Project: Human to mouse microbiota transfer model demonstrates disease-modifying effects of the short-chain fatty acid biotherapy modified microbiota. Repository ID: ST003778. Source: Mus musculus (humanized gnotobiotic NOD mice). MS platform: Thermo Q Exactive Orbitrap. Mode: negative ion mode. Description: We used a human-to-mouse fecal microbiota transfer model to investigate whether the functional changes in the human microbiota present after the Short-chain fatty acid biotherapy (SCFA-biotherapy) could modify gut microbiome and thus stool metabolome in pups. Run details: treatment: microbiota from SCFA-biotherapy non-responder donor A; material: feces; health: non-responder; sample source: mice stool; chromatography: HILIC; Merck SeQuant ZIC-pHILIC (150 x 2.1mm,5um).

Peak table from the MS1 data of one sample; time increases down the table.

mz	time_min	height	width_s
339.1553	10.56	3.0e5	18
397.1905	10.56	2.9e5	15
234.0770	10.56	2.7e5	7
377.1068	10.56	2.7e5	22
563.1386	10.56	2.5e5	9
204.0510	10.57	9.8e5	30
229.1079	10.57	6.1e5	15
245.0776	10.57	4.9e5	24
461.0959	10.57	3.4e5	22
136.0400	10.57	2.9e5	39
355.1503	10.57	2.9e5	16
345.0797	10.59	8.3e5	24
103.0399	10.59	4.5e5	31
333.0280	10.59	3.8e5	22
367.1127	10.59	3.5e5	16
315.0938	10.59	3.2e5	12
184.0724	10.59	2.9e5	4
430.0645	10.59	2.8e5	16
181.0867	10.60	4.6e5	25
314.0874	10.60	4.4e5	29
121.0404	10.60	4.1e5	17
161.0333	10.60	3.9e5	14
397.1333	10.60	3.2e5	11
394.1128	10.60	3.0e5	35
255.0868	10.60	2.6e5	25
149.0452	10.62	1.8e6	25
243.0173	10.62	9.5e5	42
403.1236	10.62	8.2e5	38
258.0610	10.62	6.7e5	28
172.0249	10.62	5.4e5	11
279.0969	10.62	5.2e5	22
108.0453	10.62	4.0e5	14
576.2007	10.62	3.3e5	13
189.0514	10.62	3.3e5	13
209.1027	10.62	3.2e5	11
122.0245	10.62	2.9e5	15
380.0973	10.62	2.9e5	35
301.1050	10.62	2.5e5	12
295.1036	10.63	7.6e5	28
381.1647	10.63	3.3e5	9
257.1022	10.63	3.3e5	26
227.0663	10.63	2.6e5	4
173.0928	10.65	5.6e5	25
185.0643	10.65	5.0e5	16
244.1287	10.65	3.2e5	10
158.0820	10.65	3.0e5	25
162.0769	10.66	1.0e6	21
370.0595	10.66	1.0e6	17
171.1023	10.66	8.2e5	51
167.0016	10.66	7.4e5	11
227.0388	10.66	5.2e5	17
157.0616	10.66	4.1e5	78
329.1349	10.66	3.9e5	17
351.1554	10.66	3.8e5	24
317.0862	10.66	2.7e5	38
326.0875	10.66	2.5e5	5
307.1036	10.68	1.0e6	22
363.1285	10.68	4.8e5	7
121.0580	10.68	4.6e5	11
453.1506	10.68	4.5e5	5
185.0566	10.69	1.1e6	33
239.0229	10.69	1.0e6	18
530.1503	10.69	1.0e6	10
339.0715	10.69	9.1e5	18
376.1609	10.69	7.1e5	25
248.1129	10.69	5.5e5	32
171.0294	10.69	4.3e5	17
180.9810	10.71	2.2e6	15
141.0302	10.71	1.5e6	18
221.0121	10.71	1.0e6	15
184.0975	10.71	9.3e5	13
123.0449	10.71	4.4e5	22
356.0979	10.71	4.3e5	6
288.1089	10.72	1.2e6	38
151.0396	10.72	1.2e6	25
306.1190	10.72	9.7e5	24
332.1210	10.72	8.6e5	15
330.1666	10.72	7.1e5	30
368.0980	10.72	6.7e5	19
343.2343	10.72	6.4e5	21
309.1073	10.72	5.4e5	7
194.0928	10.72	4.0e5	15
155.0096	10.72	4.0e5	13
227.0924	10.72	3.2e5	21
273.1338	10.72	2.9e5	16
389.1547	10.74	1.3e6	42
142.5426	10.74	8.5e5	11
484.1447	10.74	5.1e5	11
217.0352	10.74	4.9e5	23
409.1239	10.74	4.6e5	13
164.0019	10.74	3.8e5	14
341.1464	10.75	2.1e6	15
438.1032	10.75	1.4e6	15
303.0717	10.75	1.4e6	24
215.0823	10.75	1.1e6	14
188.1005	10.75	9.6e5	27
207.0082	10.75	5.6e5	9
481.1458	10.75	4.8e5	12
430.2292	10.75	4.7e5	20
338.0544	10.75	3.7e5	13
188.9390	10.75	3.6e5	35
94.9804	10.77	2.3e6	194
432.0597	10.77	1.0e6	15
93.0449	10.77	1.0e6	25
292.1043	10.77	7.3e5	35
318.0826	10.77	5.9e5	20
259.0452	10.77	5.4e5	18
118.0293	10.77	5.3e5	14
434.0757	10.77	4.9e5	11
192.0872	10.77	3.8e5	13
92.0654	10.77	3.7e5	23
206.0718	10.78	2.0e6	13
147.0306	10.78	1.4e6	35
244.0191	10.78	1.0e6	17
433.0878	10.78	5.9e5	19
316.1511	10.78	5.5e5	29
384.0927	10.78	5.0e5	11
358.1500	10.78	4.8e5	25
120.0451	10.78	3.2e5	9
119.0498	10.78	3.1e5	14
162.0613	10.78	3.0e5	7
146.0456	10.80	2.2e6	35
268.0199	10.80	1.2e6	15
308.0808	10.80	1.2e6	26
428.1184	10.80	8.3e5	13
132.0450	10.80	7.2e5	7
134.0607	10.80	7.1e5	15
270.0449	10.80	5.9e5	15
160.0399	10.81	2.7e6	16
229.0183	10.81	2.5e6	21
270.0699	10.81	2.4e6	17
188.0349	10.81	1.8e6	15
187.0609	10.81	1.6e6	32
435.0802	10.81	1.4e6	12
333.1296	10.81	6.6e5	19
477.1210	10.81	6.0e5	11
94.0295	10.81	5.9e5	15
278.0967	10.81	5.4e5	21
535.2296	10.81	5.2e5	13
305.1063	10.81	4.6e5	21
223.0823	10.81	4.4e5	13
207.0864	10.81	3.8e5	15
474.1256	10.83	1.2e6	12
169.0504	10.83	1.2e6	19
215.0921	10.83	1.2e6	46
197.0564	10.83	7.8e5	13
496.1078	10.83	7.2e5	7
114.9359	10.83	5.8e5	13
322.0924	10.83	4.6e5	20
173.0452	10.83	4.4e5	14
387.1877	10.83	4.3e5	15
170.0455	10.83	4.1e5	21
390.1390	10.83	3.8e5	8
398.0543	10.84	1.3e6	11
351.0551	10.84	1.3e6	15
209.0537	10.84	6.7e5	13
144.0450	10.84	6.3e5	13
279.1093	10.84	5.7e5	18
270.1099	10.84	4.2e5	16
353.1003	10.84	4.1e5	13
179.0020	10.84	3.9e5	12
392.0973	10.84	3.6e5	22
274.0928	10.86	2.6e6	53
272.1252	10.86	2.2e6	21
476.1179	10.86	1.8e6	15
206.0191	10.86	1.7e6	14
289.0554	10.86	1.4e6	15
299.0747	10.86	7.3e5	45
211.0719	10.86	7.0e5	23
248.0772	10.86	6.7e5	38
314.0872	10.86	5.0e5	11
105.0191	10.86	4.1e5	9
96.9595	10.86	4.0e5	15
206.0824	10.87	2.6e6	14
206.0034	10.87	1.2e6	9
293.1137	10.87	7.6e5	39
436.1233	10.87	5.7e5	15
227.0365	10.87	4.1e5	17
402.1396	10.87	3.4e5	29
109.0290	10.87	3.4e5	9
103.0397	10.87	2.7e5	7
113.0354	10.87	2.6e5	20
365.0984	10.89	8.0e5	16
339.0921	10.89	7.9e5	18
264.0735	10.89	7.6e5	16
153.0289	10.89	6.9e5	13
263.0225	10.89	5.8e5	13
215.1028	10.89	4.9e5	21
191.0106	10.89	3.9e5	14
184.0329	10.89	3.3e5	10
410.1076	10.89	3.2e5	8
250.0384	10.90	4.6e5	14
227.0660	10.90	3.3e5	15
131.0347	10.92	1.9e6	23
194.0930	10.92	8.1e5	15
128.0714	10.92	8.0e5	21
497.1402	10.92	3.7e5	11
463.1816	10.92	3.6e5	22
368.1197	10.92	3.2e5	12
183.0296	10.93	2.6e6	41
